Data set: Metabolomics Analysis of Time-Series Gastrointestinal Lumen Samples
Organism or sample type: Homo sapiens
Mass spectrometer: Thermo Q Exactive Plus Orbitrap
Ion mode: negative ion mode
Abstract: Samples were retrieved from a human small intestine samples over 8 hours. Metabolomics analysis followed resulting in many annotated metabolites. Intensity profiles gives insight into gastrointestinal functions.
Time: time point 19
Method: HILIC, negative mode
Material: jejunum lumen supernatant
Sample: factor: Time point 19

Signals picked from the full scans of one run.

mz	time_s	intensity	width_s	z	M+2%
225.017	583	1.5e5	10	1	-
195.050	583	1.2e5	15	-	-
75.007	583	1.2e5	27	-	-
308.098	583	9.0e4	29	1	-
135.028	583	8.5e4	3	-	-
283.104	583	1.9e5	3	-	-
320.028	583	9.1e4	2	1	-
258.038	583	7.6e4	2	-	-
201.081	584	1.7e5	4	1	-
140.985	584	5.9e4	21	-	-
87.007	584	7.5e4	4	-	-
61.987	585	1.6e5	1	-	-
135.028	585	8.1e4	4	-	-
61.987	586	1.5e5	5	-	-
102.955	586	9.1e4	5	-	-
116.927	586	2.1e5	6	-	-
208.933	586	1.1e5	8	-	-
278.098	586	9.4e4	2	1	-
376.146	586	1.5e5	2	1	-
216.134	587	9.9e4	3	1	-
116.024	587	7.9e4	19	1	-
632.203	588	1.5e5	2	1	8
87.007	588	7.0e4	13	-	-
617.154	588	1.1e5	3	1	6
566.156	588	8.1e4	2	1	-
146.922	589	1.5e5	3	-	-
477.194	589	8.8e4	2	1	-
113.023	589	6.7e4	18	-	-
146.922	590	2.5e5	1	-	-
102.932	590	8.3e4	1	-	-
115.919	590	6.3e4	16	-	-
340.859	590	6.1e4	3	-	-
192.928	591	3.2e5	7	1	41
90.932	591	1.7e5	4	-	-
148.917	591	1.2e5	6	-	-
102.932	591	9.3e4	1	-	-
148.938	591	7.6e4	6	-	-
236.973	591	6.8e4	6	-	-
387.113	591	5.8e4	5	1	-
115.919	591	5.9e4	1	-	-
102.932	591	8.6e4	1	-	-
260.915	591	7.8e4	8	-	-
328.903	592	7.0e4	11	-	-
61.987	592	1.5e5	3	-	-
102.932	593	7.2e4	3	-	-
61.987	593	1.4e5	3	-	-
202.119	593	9.5e4	3	1	-
241.093	594	8.6e4	4	1	-
132.866	595	2.9e5	12	-	-
274.140	595	7.5e4	4	1	-
61.987	597	1.4e5	1	-	-
539.137	597	1.1e5	4	-	-
61.987	597	1.4e5	1	-	-
232.129	598	8.7e4	3	1	-
248.960	599	6.4e4	11	-	-
132.866	599	3.3e5	5	-	-
96.959	599	7.9e4	7	-	-
61.987	599	1.4e5	2	-	-
242.943	599	9.9e4	11	-	-
102.955	599	1.9e5	13	-	-
162.838	599	2.0e5	8	-	-
92.926	599	7.3e4	9	-	-
104.952	599	6.1e4	4	-	-
96.959	600	9.9e4	1	-	-
87.007	601	6.5e4	5	-	-
265.023	601	1.2e5	3	-	-
243.041	602	4.0e5	3	1	10
116.927	602	1.7e5	13	-	-
146.937	602	1.4e5	23	-	-
162.838	602	2.9e5	2	-	-
195.050	602	1.0e5	12	1	-
239.016	602	1.1e5	3	1	-
134.041	602	6.2e4	1	-	-
98.954	603	1.9e5	1	-	-
194.926	604	5.6e5	2	-	-
191.018	604	1.5e5	2	1	-
336.858	604	1.1e5	2	-	-
174.936	604	9.8e4	2	-	-
255.821	604	8.7e4	2	-	-
237.887	604	6.2e4	2	-	-
186.928	604	1.2e5	3	-	-
164.946	604	9.5e4	3	-	-
257.818	604	8.7e4	2	-	-
238.891	604	8.0e4	2	-	-
196.884	604	6.4e4	3	-	-
254.998	604	6.0e4	3	-	-
248.899	604	5.9e4	3	-	-
174.828	604	6.1e4	4	-	-
132.866	605	2.8e5	4	-	-
170.832	605	2.6e5	4	1	60
168.835	605	1.7e5	4	-	-
126.879	605	8.5e4	1	-	-
220.852	605	6.6e4	2	-	-
96.968	605	6.6e4	6	-	-
130.982	605	1.3e5	1	-	-
232.921	605	5.9e4	2	-	-
128.876	606	1.9e5	1	-	-
164.934	606	7.2e4	3	-	-
114.987	606	4.9e5	1	1	16
322.940	607	2.1e5	5	-	-
